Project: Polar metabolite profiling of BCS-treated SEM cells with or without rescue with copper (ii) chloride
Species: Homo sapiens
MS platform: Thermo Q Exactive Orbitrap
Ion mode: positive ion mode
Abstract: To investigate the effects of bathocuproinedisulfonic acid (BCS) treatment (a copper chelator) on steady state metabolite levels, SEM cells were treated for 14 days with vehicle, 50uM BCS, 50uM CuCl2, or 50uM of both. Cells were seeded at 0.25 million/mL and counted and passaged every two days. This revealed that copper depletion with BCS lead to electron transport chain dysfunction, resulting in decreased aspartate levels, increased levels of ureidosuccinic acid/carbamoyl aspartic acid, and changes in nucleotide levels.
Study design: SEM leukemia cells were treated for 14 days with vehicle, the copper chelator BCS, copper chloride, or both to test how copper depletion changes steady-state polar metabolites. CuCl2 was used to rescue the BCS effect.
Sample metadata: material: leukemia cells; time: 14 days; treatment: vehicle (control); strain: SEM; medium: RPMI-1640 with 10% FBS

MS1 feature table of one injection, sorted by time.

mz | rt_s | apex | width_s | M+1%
378.122 | 584 | 3.5e5 | 10 | -
185.293 | 584 | 3.3e5 | 16 | -
405.094 | 584 | 2.7e5 | 9 | -
91.783 | 584 | 2.2e5 | 10 | -
592.160 | 584 | 2.1e5 | 6 | -
286.590 | 584 | 1.9e5 | 9 | -
487.072 | 584 | 1.9e5 | 12 | -
578.225 | 584 | 1.8e5 | 7 | -
132.102 | 584 | 1.5e5 | 13 | -
265.079 | 584 | 1.2e5 | 13 | -
531.079 | 584 | 1.2e5 | 9 | -
86.096 | 586 | 6.7e5 | 13 | -
572.184 | 586 | 3.7e5 | 7 | -
176.055 | 586 | 3.0e5 | 7 | -
582.209 | 586 | 2.4e5 | 6 | -
366.022 | 586 | 2.3e5 | 13 | -
371.131 | 586 | 2.1e5 | 7 | -
115.095 | 586 | 1.8e5 | 15 | -
71.072 | 586 | 1.3e5 | 10 | -
162.076 | 587 | 3.9e5 | 31 | -
144.066 | 587 | 1.7e5 | 16 | -
355.067 | 587 | 1.3e5 | 9 | -
428.020 | 587 | 1.2e5 | 22 | -
264.054 | 589 | 3.7e5 | 21 | -
220.082 | 589 | 3.3e5 | 22 | -
203.175 | 589 | 1.6e5 | 49 | -
393.289 | 589 | 1.4e5 | 58 | -
121.045 | 589 | 1.4e5 | 12 | -
152.128 | 589 | 1.2e5 | 21 | -
263.050 | 590 | 7.4e5 | 10 | -
90.091 | 590 | 3.1e5 | 43 | -
92.046 | 590 | 1.9e5 | 16 | -
160.133 | 590 | 1.7e5 | 13 | -
89.060 | 590 | 1.3e5 | 116 | -
237.196 | 590 | 1.2e5 | 160 | -
335.081 | 590 | 1.1e5 | 15 | -
148.063 | 590 | 1.1e5 | 12 | -
76.457 | 590 | 9.6e4 | 13 | -
435.218 | 590 | 8.4e4 | 45 | -
89.071 | 590 | 8.0e4 | 9 | -
264.047 | 592 | 5.8e5 | 31 | -
86.096 | 592 | 3.5e5 | 15 | -
88.039 | 592 | 3.3e5 | 13 | -
116.034 | 592 | 1.7e5 | 19 | -
748.093 | 592 | 1.7e5 | 15 | -
405.196 | 592 | 1.5e5 | 6 | -
713.114 | 592 | 1.2e5 | 6 | -
102.091 | 592 | 9.5e4 | 18 | -
395.993 | 592 | 9.4e4 | 326 | -
279.093 | 592 | 7.8e4 | 12 | -
691.132 | 593 | 6.9e5 | 12 | 24
398.080 | 593 | 2.9e5 | 7 | -
76.458 | 593 | 2.4e5 | 10 | -
950.924 | 593 | 1.9e5 | 12 | -
187.180 | 593 | 1.7e5 | 171 | -
663.450 | 593 | 1.6e5 | 54 | -
73.065 | 593 | 1.2e5 | 39 | -
219.098 | 593 | 1.0e5 | 13 | -
121.966 | 593 | 8.8e4 | 16 | -
74.023 | 593 | 7.8e4 | 25 | -
171.076 | 595 | 1.5e5 | 18 | -
560.985 | 595 | 1.3e5 | 9 | -
445.381 | 595 | 1.2e5 | 76 | -
265.111 | 596 | 6.4e5 | 31 | -
376.025 | 596 | 5.5e5 | 12 | -
563.119 | 596 | 2.2e5 | 13 | -
298.096 | 596 | 2.1e5 | 18 | -
478.098 | 596 | 2.1e5 | 12 | -
122.071 | 596 | 2.0e5 | 31 | -
172.152 | 596 | 1.9e5 | 518 | -
251.046 | 596 | 1.8e5 | 64 | -
310.110 | 596 | 1.7e5 | 43 | -
336.139 | 596 | 1.7e5 | 15 | -
126.266 | 596 | 1.7e5 | 12 | -
177.033 | 596 | 1.6e5 | 12 | -
449.336 | 596 | 1.5e5 | 291 | -
358.367 | 596 | 1.3e5 | 96 | -
297.134 | 596 | 1.3e5 | 117 | -
340.987 | 596 | 1.3e5 | 12 | -
681.476 | 596 | 1.1e5 | 40 | -
151.112 | 596 | 9.6e4 | 113 | -
189.123 | 596 | 8.7e4 | 105 | -
71.571 | 596 | 8.6e4 | 6 | -
330.007 | 596 | 8.1e4 | 10 | -
174.112 | 596 | 8.0e4 | 30 | -
412.388 | 596 | 6.8e4 | 12 | -
293.097 | 598 | 3.5e5 | 13 | -
272.999 | 598 | 3.2e5 | 10 | -
430.035 | 598 | 2.6e5 | 12 | -
583.044 | 598 | 1.6e5 | 15 | -
377.165 | 598 | 1.5e5 | 43 | -
87.104 | 598 | 1.4e5 | 24 | -
442.036 | 598 | 1.4e5 | 10 | -
328.109 | 598 | 1.3e5 | 64 | -
95.102 | 598 | 1.2e5 | 68 | -
142.050 | 598 | 1.1e5 | 37 | -
296.096 | 598 | 1.1e5 | 16 | -
144.048 | 598 | 1.0e5 | 21 | -
302.243 | 598 | 1.0e5 | 207 | -
234.149 | 598 | 1.0e5 | 19 | -
